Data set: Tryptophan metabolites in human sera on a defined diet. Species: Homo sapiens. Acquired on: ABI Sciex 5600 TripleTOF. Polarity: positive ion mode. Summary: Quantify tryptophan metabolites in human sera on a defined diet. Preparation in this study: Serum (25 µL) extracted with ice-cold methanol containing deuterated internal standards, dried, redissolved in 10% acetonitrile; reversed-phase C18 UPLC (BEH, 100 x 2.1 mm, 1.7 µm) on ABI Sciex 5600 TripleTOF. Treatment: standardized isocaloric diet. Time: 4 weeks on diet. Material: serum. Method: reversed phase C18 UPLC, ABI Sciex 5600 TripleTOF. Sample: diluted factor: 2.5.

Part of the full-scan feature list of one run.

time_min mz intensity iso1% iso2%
18.86 429.295 2.1e2 - -
18.86 256.256 2.0e2 - -
18.86 337.206 2.0e2 - -
18.86 297.276 1.8e2 - -
18.86 220.204 1.8e2 - -
18.86 299.294 1.4e2 - -
18.86 275.196 1.3e2 - -
18.86 351.225 1.2e2 - -
18.86 278.242 1.2e2 - -
18.86 303.264 1.1e2 - -
18.86 408.795 9.4e1 - -
18.86 499.438 8.8e1 - -
18.86 367.216 7.9e1 - -
18.86 295.261 7.4e1 - -
18.90 124.098 7.4e2 - -
18.90 217.128 5.4e2 - -
18.90 449.417 4.7e2 - -
18.90 398.812 4.2e2 - -
18.90 329.309 3.9e2 41 -
18.90 167.088 3.8e2 - -
18.90 349.225 2.9e2 - -
18.90 236.192 2.8e2 - -
18.90 261.160 2.5e2 - -
18.90 265.282 2.4e2 - -
18.90 475.436 2.3e2 - -
18.90 446.376 2.0e2 - -
18.90 393.255 1.9e2 - -
18.90 445.308 1.8e2 - -
18.90 215.148 1.6e2 - -
18.90 450.354 1.6e2 - -
18.90 171.118 1.5e2 - -
18.90 255.226 1.5e2 - -
18.90 209.103 1.4e2 - -
18.90 435.399 1.4e2 - -
18.90 150.042 1.4e2 - -
18.90 342.138 1.3e2 - -
18.90 312.363 1.3e2 - -
18.90 363.120 1.3e2 - -
18.90 476.441 1.2e2 - -
18.90 185.172 1.2e2 - -
18.90 140.001 1.1e2 - -
18.90 240.224 1.0e2 - -
18.90 118.133 9.8e1 - -
18.90 257.206 8.3e1 - -
18.90 167.124 7.2e1 - -
18.94 297.313 4.7e2 31 -
18.94 385.356 3.0e2 - -
18.94 313.183 2.4e2 - -
18.94 341.739 1.8e2 - -
18.94 393.261 1.6e2 - -
18.94 328.359 1.5e2 - -
18.94 349.326 1.4e2 - -
18.94 237.136 1.4e2 - -
18.94 277.248 1.3e2 - -
18.94 309.241 1.1e2 - -
18.94 479.395 1.0e2 - -
18.94 285.311 9.6e1 - -
18.94 318.268 9.3e1 - -
18.94 391.402 8.8e1 - -
18.94 245.106 7.4e1 - -
18.98 262.283 7.6e2 - -
18.98 445.378 4.1e2 - -
18.98 436.396 3.4e2 46 -
18.98 380.791 2.9e2 72 -
18.98 463.390 2.9e2 - -
18.98 356.338 2.8e2 65 -
18.98 371.145 1.8e2 - -
18.98 427.296 1.6e2 - -
18.98 420.368 1.4e2 - -
18.98 257.297 1.0e2 - -
19.01 399.311 3.6e2 - -
19.01 314.284 3.1e2 37 -
19.01 378.289 2.9e2 - -
19.01 371.404 2.3e2 - -
19.01 410.811 2.1e2 - -
19.01 478.388 2.0e2 - -
19.01 317.262 1.6e2 - -
19.01 405.318 1.1e2 - -
19.01 387.298 9.4e1 - -
19.01 221.142 7.7e1 - -
19.01 163.127 7.2e1 - -
19.05 379.291 1.2e3 49 -
19.05 480.755 2.7e2 91 -
19.05 321.293 2.0e2 - -
19.05 399.356 1.2e2 - -
19.05 350.294 1.2e2 - -
19.05 411.820 1.1e2 - -
19.05 229.167 1.0e2 - -
19.09 221.199 8.7e2 - -
19.09 266.203 8.3e2 17 -
19.09 362.314 7.8e2 65 -
19.09 244.218 7.4e2 - -
19.09 211.192 7.4e2 15 -
19.09 406.342 6.3e2 - -
19.09 208.192 6.3e2 - -
19.09 173.150 6.0e2 18 -
19.09 191.163 5.1e2 - -
19.09 193.179 4.9e2 14 -
19.09 372.303 4.8e2 34 -
19.09 368.359 4.2e2 - -
19.09 377.789 3.7e2 - -
19.09 341.237 3.7e2 - -
19.09 222.206 3.1e2 - -
19.09 249.199 2.6e2 - -
19.09 175.167 2.5e2 - -
19.09 163.164 2.4e2 - -
19.09 428.345 2.1e2 - -
19.09 192.168 1.7e2 - -
19.09 312.185 1.6e2 - -
19.09 181.177 1.5e2 - -
19.09 214.203 1.4e2 - -
19.09 359.344 1.3e2 - -
19.09 382.286 1.2e2 - -
19.09 306.196 1.0e2 - -
19.09 317.145 9.6e1 - -
19.09 149.147 8.1e1 - -
19.09 178.141 6.5e1 - -
19.13 209.176 1.3e3 11 -
19.13 431.438 8.9e2 - -
19.13 362.346 6.9e2 - -
19.13 424.334 5.5e2 - -
19.13 198.206 4.1e2 - -
19.13 335.336 2.8e2 - -
19.13 296.330 1.9e2 - -
19.13 445.427 1.0e2 - -
19.13 301.112 9.0e1 - -
19.13 358.179 8.0e1 - -
19.17 357.294 1.1e2 - -
19.17 394.351 9.0e1 - -
19.21 271.293 8.9e1 - -
19.24 126.972 2.4e2 - -
19.28 125.998 2.0e2 - -
19.28 144.011 1.9e2 - -
19.28 97.961 1.8e2 - -
19.28 214.942 1.5e2 - -
19.28 188.074 1.5e2 - -
19.28 98.000 9.4e1 - -
19.32 61.011 3.0e2 - -
19.32 56.968 2.5e2 - -
19.32 108.970 1.8e2 - -
19.32 140.082 1.5e2 - -
19.32 137.977 1.1e2 - -
19.32 176.991 8.0e1 - -
19.32 268.134 7.7e1 - -
19.32 128.081 7.7e1 - -
19.32 169.106 5.8e1 - -
19.40 84.951 7.1e1 - -
19.44 104.018 7.1e2 - -
19.44 126.980 5.0e2 - -
19.44 132.016 4.3e2 - -
19.44 239.116 3.7e2 - -
19.44 130.062 3.5e2 - -
19.44 145.050 3.3e2 - -
19.44 149.969 2.9e2 - -
19.44 194.138 2.6e2 - -
19.44 103.964 2.3e2 - -
19.44 191.951 1.8e2 - -
19.44 186.004 1.8e2 - -
19.44 185.135 1.7e2 - -
19.44 121.036 1.6e2 - -
19.44 213.136 1.6e2 - -
19.44 155.018 1.6e2 - -
19.44 234.118 1.5e2 - -
19.44 117.969 1.5e2 - -
19.44 283.207 1.4e2 - -
19.44 167.052 1.4e2 - -
19.44 91.512 1.4e2 - -
19.44 199.116 1.4e2 - -
19.44 121.978 1.2e2 - -
19.44 95.961 1.2e2 - -
19.44 102.100 1.2e2 - -
19.44 127.974 1.1e2 - -
19.44 144.078 9.6e1 - -
19.44 143.050 8.8e1 - -
19.44 91.021 7.0e1 - -
19.44 88.020 6.9e1 - -
19.44 74.940 6.4e1 - -
19.44 143.122 5.9e1 - -
19.55 201.909 6.5e1 - -
19.59 102.022 6.4e2 - -
19.59 158.018 5.4e2 - -
19.59 275.921 2.4e2 - -
19.59 201.031 2.3e2 - -
19.59 193.142 2.2e2 - -
19.59 327.119 1.6e2 - -
19.59 125.977 1.4e2 - -
19.59 182.005 1.3e2 - -
19.59 246.964 7.4e1 - -
19.63 209.966 9.7e1 - -
19.82 195.140 1.2e2 - -
19.82 206.970 8.5e1 - -
19.93 68.016 9.9e2 - -
